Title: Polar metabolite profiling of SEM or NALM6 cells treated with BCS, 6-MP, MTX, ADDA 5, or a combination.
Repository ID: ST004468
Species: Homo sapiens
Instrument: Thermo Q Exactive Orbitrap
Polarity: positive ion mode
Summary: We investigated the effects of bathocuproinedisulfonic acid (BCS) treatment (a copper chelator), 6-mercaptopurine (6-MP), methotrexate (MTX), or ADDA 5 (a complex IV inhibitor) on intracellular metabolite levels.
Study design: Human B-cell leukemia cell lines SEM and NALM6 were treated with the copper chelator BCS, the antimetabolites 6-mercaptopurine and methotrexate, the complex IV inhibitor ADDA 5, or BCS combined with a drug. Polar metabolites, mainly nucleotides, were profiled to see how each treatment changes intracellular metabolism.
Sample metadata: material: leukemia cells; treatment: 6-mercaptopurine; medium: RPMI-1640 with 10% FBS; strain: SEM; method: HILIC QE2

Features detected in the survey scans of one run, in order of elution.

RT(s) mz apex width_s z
5 172.072 4.8e5 8 -
7 115.050 1.5e6 8 -
7 86.073 3.0e5 6 -
7 169.072 1.8e5 8 -
11 99.068 4.3e5 6 -
13 72.068 7.7e5 35 -
15 150.086 3.9e5 48 -
15 80.050 2.3e5 39 -
16 130.098 7.6e5 9 -
16 721.505 3.3e5 15 -
19 76.039 1.5e6 9 -
19 99.068 5.5e5 20 -
21 110.060 1.3e5 24 -
25 87.055 1.4e6 9 -
25 115.087 1.2e6 8 -
25 98.048 9.5e5 9 -
25 86.084 7.5e5 6 -
25 518.257 1.7e5 14 -
27 280.136 9.8e5 20 -
27 120.066 5.4e5 14 -
27 721.505 4.3e5 9 -
27 100.112 3.9e5 17 -
27 460.204 3.4e5 9 -
27 144.175 2.4e5 6 -
27 380.167 2.3e5 8 -
27 226.159 1.5e5 15 -
28 144.077 6.2e5 18 -
28 158.129 1.4e5 27 -
28 109.063 1.3e5 15 -
34 100.087 1.0e6 12 -
34 99.092 7.9e5 12 -
34 98.075 3.6e5 42 -
34 187.119 1.3e5 11 -
36 99.068 6.3e5 5 -
36 124.125 1.3e5 12 -
40 124.082 1.5e6 21 -
40 125.093 3.7e5 12 -
42 86.084 6.6e5 9 -
42 86.073 2.1e5 11 -
43 194.140 1.1e6 14 -
43 210.135 4.6e5 15 -
43 235.130 3.3e5 15 -
43 113.107 3.2e5 26 -
43 261.146 2.6e5 23 -
43 208.156 2.5e5 20 -
43 259.130 2.3e5 20 -
43 237.146 2.2e5 12 -
43 265.141 2.1e5 24 -
43 263.161 2.1e5 15 -
43 288.156 2.0e5 12 -
43 197.140 1.7e5 20 -
43 276.157 1.7e5 20 -
43 236.150 1.6e5 33 -
43 198.135 1.5e5 20 -
43 260.162 1.4e5 26 -
43 146.071 1.4e5 41 -
43 203.093 1.3e5 9 -
43 164.118 1.3e5 24 -
43 267.156 1.3e5 18 -
43 193.145 1.3e5 8 -
49 98.048 8.5e5 11 -
49 237.196 4.9e5 8 -
51 101.035 1.6e6 8 -
51 87.055 1.3e6 11 -
51 99.068 5.6e5 12 -
51 126.094 5.0e5 44 -
51 90.055 3.7e5 18 -
51 86.073 2.6e5 17 -
51 238.130 2.6e5 9 -
51 226.130 2.0e5 9 -
52 119.086 6.3e5 144 -
52 130.061 3.2e5 85 -
60 150.086 4.7e5 13 -
60 139.050 3.2e5 47 -
60 147.092 2.2e5 86 -
60 208.083 1.8e5 14 -
60 133.064 1.5e5 51 -
60 159.077 1.4e5 36 -
61 141.102 1.3e5 21 -
63 121.076 2.3e5 9 -
63 174.089 1.7e5 23 -
64 162.086 1.4e5 81 -
66 104.071 2.3e5 58 -
67 248.114 1.6e5 50 -
69 280.136 1.2e6 8 1
69 253.104 6.7e5 8 -
69 460.203 3.3e5 14 -
69 285.094 3.2e5 20 -
69 192.138 2.7e5 30 -
69 722.509 2.4e5 11 -
69 380.167 2.4e5 35 -
69 444.379 1.8e5 13 -
69 214.109 1.6e5 44 -
69 312.115 1.4e5 12 -
70 154.990 4.5e5 8 -
70 350.157 1.5e5 24 -
70 199.144 1.4e5 14 -
70 112.039 1.3e5 42 -
72 120.056 5.7e5 74 -
72 265.141 2.0e5 29 -
72 258.146 1.9e5 29 -
72 241.120 1.5e5 18 -
73 98.048 8.4e5 8 -
73 144.113 3.0e5 80 -
73 100.059 1.4e5 44 -
75 113.071 1.5e6 66 -
75 204.124 8.9e5 66 -
75 130.098 7.4e5 83 -
75 96.068 6.8e5 15 -
75 180.124 5.7e5 39 -
75 245.151 3.0e5 30 -
75 124.102 2.3e5 44 -
75 86.072 2.1e5 18 -
75 129.121 1.6e5 69 -
75 197.140 1.6e5 44 -
75 220.156 1.4e5 26 -
75 231.099 1.3e5 23 -
76 178.123 1.1e6 12 -
76 420.331 7.9e5 6 1
76 721.506 5.4e5 17 -
76 128.954 2.3e5 12 -
76 85.073 2.0e5 24 -
76 182.190 1.8e5 38 -
76 358.368 1.7e5 47 -
76 277.199 1.6e5 21 -
78 100.112 4.3e5 6 -
78 164.144 1.5e5 9 -
79 169.108 1.0e6 41 -
79 208.119 1.0e6 50 -
79 231.135 8.9e5 6 -
79 233.151 6.4e5 21 -
79 114.103 5.7e5 12 -
79 189.114 5.6e5 27 -
79 217.120 5.5e5 32 -
79 127.087 5.3e5 81 -
79 206.140 5.3e5 32 -
79 222.135 4.7e5 38 -
79 210.135 4.6e5 27 -
79 179.129 4.5e5 36 -
79 224.114 4.4e5 20 -
79 168.077 3.9e5 55 -
79 247.130 3.7e5 30 -
79 191.129 3.7e5 21 -
79 127.106 3.5e5 35 -
79 249.146 3.4e5 23 -
79 169.145 3.3e5 42 -
79 233.114 3.2e5 21 -
79 213.098 3.0e5 66 -
79 207.124 2.6e5 50 -
79 232.119 2.6e5 33 -
79 272.162 2.5e5 6 -
79 205.109 2.5e5 26 -
79 288.157 2.3e5 15 -
79 224.151 2.3e5 27 -
79 166.061 2.1e5 33 -
79 251.125 2.1e5 20 -
79 263.161 2.0e5 27 -
79 247.166 1.9e5 27 -
79 256.130 1.9e5 12 -
79 236.150 1.9e5 33 -
79 191.112 1.9e5 24 -
79 274.177 1.9e5 21 -
79 274.141 1.9e5 32 -
79 181.145 1.8e5 35 -
79 201.098 1.7e5 30 -
79 146.071 1.6e5 38 -
79 139.106 1.6e5 12 -
79 221.151 1.6e5 23 -
79 251.161 1.5e5 60 -
79 193.145 1.4e5 14 -
79 180.113 1.4e5 65 -
79 187.119 1.3e5 18 -
79 240.145 1.3e5 14 -
79 286.141 1.3e5 17 -
81 194.104 6.7e5 41 -
81 195.088 6.4e5 18 -
81 185.103 4.5e5 54 -
81 222.098 4.4e5 8 -
81 181.072 4.2e5 6 -
81 150.066 3.7e5 38 -
81 180.088 3.6e5 37 -
81 127.050 3.5e5 12 -
81 236.114 3.5e5 30 -
81 218.104 3.4e5 30 -
81 184.072 3.2e5 8 -
81 153.066 2.7e5 8 -
81 250.130 2.6e5 6 -
81 163.061 2.6e5 12 -
81 263.125 2.6e5 28 -
81 198.099 2.5e5 18 -
81 223.119 2.4e5 8 -
81 234.098 2.3e5 11 -
81 179.027 2.3e5 50 -
81 207.088 2.2e5 9 -
81 249.109 2.2e5 23 -
81 266.125 2.2e5 8 -
81 225.098 2.2e5 11 -
81 221.103 2.1e5 38 -
81 221.115 2.1e5 9 -
81 254.125 2.0e5 32 -
81 240.109 2.0e5 51 -
81 160.108 1.9e5 21 -
81 180.077 1.8e5 70 -
81 219.099 1.7e5 12 -
81 157.097 1.7e5 14 -
81 275.125 1.6e5 42 -
81 196.083 1.6e5 35 -
81 193.072 1.5e5 18 -
81 362.157 1.5e5 17 -
81 246.135 1.5e5 9 -
81 143.093 1.4e5 63 -
81 128.045 1.4e5 29 -
81 277.140 1.4e5 30 -
81 118.061 1.3e5 12 -
81 336.326 1.3e5 14 -
81 257.151 1.3e5 21 -
82 119.082 1.6e6 38 -
82 86.084 6.9e5 8 -
82 99.068 6.0e5 17 -
82 86.073 2.6e5 6 -
82 124.097 2.5e5 38 -
82 123.100 1.4e5 18 -
82 89.060 1.4e5 39 -
84 124.094 5.0e5 29 -
84 98.075 3.9e5 11 -
84 155.101 1.4e5 20 -
85 155.129 4.2e5 77 -
85 126.094 4.0e5 32 -
85 215.104 1.9e5 44 -
85 237.146 1.7e5 23 -
87 135.067 4.9e5 52 -
87 192.088 2.7e5 27 -
87 270.146 2.3e5 26 -
87 193.128 2.2e5 30 -
87 173.082 1.6e5 42 -
88 74.096 5.7e5 11 -
88 172.108 2.8e5 20 -
88 152.093 1.6e5 74 -
88 181.991 1.5e5 16 -
88 277.199 1.3e5 18 -
90 460.203 3.4e5 6 -
90 234.077 2.0e5 15 -
93 112.051 1.5e6 9 -
93 107.060 1.5e6 4 1
93 82.053 1.5e6 7 -
93 124.051 1.2e6 41 -
93 100.087 1.1e6 6 -
93 158.093 8.7e5 32 -
93 99.092 7.6e5 9 -
93 167.129 7.5e5 66 -
93 86.084 7.4e5 11 -
93 97.064 6.6e5 9 -
93 72.068 5.2e5 9 -
93 121.064 5.1e5 59 -
93 229.120 4.2e5 65 -
93 105.045 3.7e5 38 -
93 156.113 3.4e5 58 -
93 234.135 2.9e5 30 -
93 141.114 2.7e5 26 -
93 166.117 2.6e5 38 -
93 71.061 2.5e5 9 -
93 127.098 2.3e5 59 -
93 204.088 2.3e5 72 -
93 203.104 2.2e5 27 -
93 207.135 2.1e5 30 -
93 82.065 2.1e5 11 -
93 194.093 1.7e5 47 -
93 127.061 1.5e5 33 -
93 185.140 1.4e5 21 -
93 154.134 1.4e5 36 -
94 96.068 6.4e5 11 -
94 116.082 6.1e5 34 -
94 227.104 1.5e5 42 -
96 178.098 1.7e5 48 -
96 147.078 1.6e5 12 -
99 102.066 8.0e5 7 -
99 171.088 4.4e5 18 -
99 145.097 4.2e5 7 -
99 101.107 1.9e5 10 -
99 227.114 1.8e5 50 -
99 132.077 1.7e5 60 -
99 188.103 1.6e5 13 -
99 114.055 1.5e5 27 -
100 209.103 3.2e5 32 -
100 210.099 3.0e5 51 -
100 184.108 2.8e5 33 -
100 174.090 2.1e5 45 -
100 198.088 1.8e5 15 -
100 157.108 1.8e5 69 -
100 196.108 1.5e5 9 -
100 91.050 1.5e5 16 -
103 115.050 1.5e6 10 -
103 82.053 1.1e6 10 -
103 577.519 3.8e5 10 1
103 98.075 2.8e5 7 -
103 135.080 2.6e5 24 -
105 887.563 1.3e6 12 1
105 902.393 1.2e6 10 -
105 838.557 9.1e5 9 1
105 812.546 9.0e5 9 1
105 840.573 7.7e5 10 1
105 788.544 7.6e5 9 1
105 902.574 7.6e5 10 1
105 762.528 6.8e5 12 1
105 814.558 6.7e5 6 1
105 836.542 6.4e5 12 1
105 605.550 3.6e5 10 -
105 885.547 3.6e5 12 -
105 625.519 2.7e5 9 -
108 84.284 2.9e5 9 -
108 239.139 2.9e5 12 -
108 818.603 2.9e5 13 -
109 796.583 1.4e6 13 -
109 750.540 1.3e6 16 1
109 772.619 1.2e6 13 1
109 87.399 1.1e6 13 -
109 774.635 1.1e6 13 1
109 84.620 9.4e5 13 -
109 90.066 9.3e5 12 -
109 773.587 9.2e5 13 -
109 794.567 9.1e5 16 1
109 89.842 9.0e5 13 -
109 860.614 8.8e5 15 1
109 700.571 8.7e5 13 -
109 792.554 8.4e5 16 -
109 745.593 8.3e5 19 -
109 81.394 8.1e5 19 -
109 86.951 7.8e5 12 -
109 716.558 7.6e5 13 -
109 820.620 7.6e5 13 1
109 538.520 7.4e5 15 1
109 663.453 7.0e5 15 1
109 800.614 6.4e5 13 1
109 822.635 6.3e5 16 1
109 780.588 6.1e5 16 1
109 84.507 5.8e5 13 -
109 754.536 5.6e5 15 1
109 674.285 5.5e5 12 -
109 804.552 5.5e5 22 -
109 520.509 5.3e5 18 -
109 798.596 5.2e5 10 1
109 87.511 4.9e5 12 -
109 680.479 4.9e5 16 -
109 90.177 4.6e5 16 -
109 143.082 4.6e5 9 -
109 880.588 4.2e5 12 -
109 778.572 4.2e5 29 1
109 716.522 4.1e5 9 -
109 864.642 4.1e5 13 -
109 103.050 3.9e5 19 -
109 822.599 3.7e5 22 1
109 824.650 3.6e5 22 -
109 882.602 3.5e5 15 -
109 886.369 3.4e5 9 -
109 88.513 3.4e5 13 -
109 654.332 3.4e5 7 -
109 742.537 3.3e5 23 -
109 87.398 3.3e5 20 -
109 748.525 3.3e5 13 -
109 186.087 3.1e5 36 -
109 256.851 3.1e5 10 -
109 88.289 3.0e5 6 -
109 764.521 3.0e5 12 -
109 117.102 3.0e5 16 -
109 87.175 3.0e5 19 -
109 89.840 2.9e5 12 -
109 87.735 2.8e5 10 -
109 211.119 2.7e5 69 -
109 85.398 2.7e5 10 -
109 741.525 2.5e5 22 -
109 85.394 2.4e5 19 -
109 111.075 2.3e5 36 -
109 81.618 2.0e5 10 -
109 87.510 1.9e5 12 -
111 792.589 1.4e6 13 1
111 720.588 1.1e6 15 -
111 384.772 9.0e5 13 2
111 757.555 7.5e5 19 -
111 125.000 3.5e5 20 -
111 84.619 3.3e5 16 -
111 466.175 3.0e5 18 -
111 354.336 2.8e5 18 -
112 312.101 3.8e5 18 -
112 460.328 3.5e5 13 -
114 352.160 7.6e5 10 -
114 336.326 5.7e5 16 -
114 771.606 5.1e5 20 -
114 446.992 5.0e5 10 -
114 680.521 4.8e5 10 -
114 392.254 3.8e5 12 -
114 342.191 3.8e5 10 -
114 690.541 3.5e5 16 -
114 731.605 3.2e5 9 -
114 438.972 2.6e5 12 -
114 184.070 2.6e5 13 -
115 704.524 1.0e6 13 1
115 369.351 7.9e5 15 -
115 813.682 7.6e5 22 1
115 421.317 7.3e5 13 -
115 399.250 6.1e5 12 -
